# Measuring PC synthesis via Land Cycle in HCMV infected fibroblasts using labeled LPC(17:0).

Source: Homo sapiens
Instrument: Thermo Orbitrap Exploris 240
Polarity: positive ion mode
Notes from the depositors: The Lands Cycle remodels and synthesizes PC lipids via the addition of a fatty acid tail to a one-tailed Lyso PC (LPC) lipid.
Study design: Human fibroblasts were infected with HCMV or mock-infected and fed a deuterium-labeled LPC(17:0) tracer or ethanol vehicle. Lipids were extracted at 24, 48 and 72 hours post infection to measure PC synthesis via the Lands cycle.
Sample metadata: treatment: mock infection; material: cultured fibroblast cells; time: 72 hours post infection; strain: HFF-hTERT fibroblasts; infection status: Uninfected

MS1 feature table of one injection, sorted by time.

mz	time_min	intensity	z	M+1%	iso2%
905.7940	13.03	7.8e4	1	69	-
1033.9883	13.03	4.1e4	1	97	-
994.8798	13.03	4.0e4	1	86	-
1078.9732	13.05	4.2e4	-	-	-
973.9358	13.05	4.2e4	-	-	-
949.8194	13.06	4.6e4	-	-	-
950.8229	13.06	4.6e4	-	-	-
934.9163	13.07	2.0e5	1	58	-
949.8964	13.07	9.5e4	-	-	-
1349.1689	13.07	4.2e4	-	-	-
1066.9735	13.07	4.0e4	-	-	-
850.8226	13.08	1.5e5	1	73	24
855.7779	13.08	9.9e4	1	69	-
911.8038	13.09	1.7e5	1	68	22
832.7911	13.10	5.5e4	-	-	-
833.7948	13.10	4.9e4	-	-	-
990.9420	13.11	3.9e5	1	69	26
748.6969	13.11	6.6e4	1	60	-
753.6521	13.12	4.0e4	-	-	-
268.3000	13.13	6.8e4	-	-	-
1055.9771	13.13	4.9e4	-	-	-
1017.7883	13.14	5.8e4	2	117	-
888.8377	13.15	7.1e4	1	66	-
972.9319	13.15	6.4e4	-	-	-
877.8415	13.15	6.0e4	-	-	-
932.8639	13.18	3.6e5	1	63	-
1016.9577	13.18	2.6e5	1	80	29
970.8795	13.18	1.0e5	1	78	-
937.8197	13.18	9.5e4	1	90	30
960.9330	13.18	6.7e4	1	75	-
876.8383	13.18	6.5e4	-	-	-
1054.9732	13.18	5.7e4	-	-	-
1002.9416	13.19	6.9e4	-	-	-
838.8223	13.20	8.9e4	1	60	-
959.8830	13.21	2.3e5	-	-	-
1043.9776	13.21	1.3e5	-	-	-
922.9162	13.21	1.3e5	1	79	32
894.8491	13.21	9.0e4	1	75	-
998.9470	13.21	8.8e4	1	66	-
914.8531	13.21	7.2e4	1	79	-
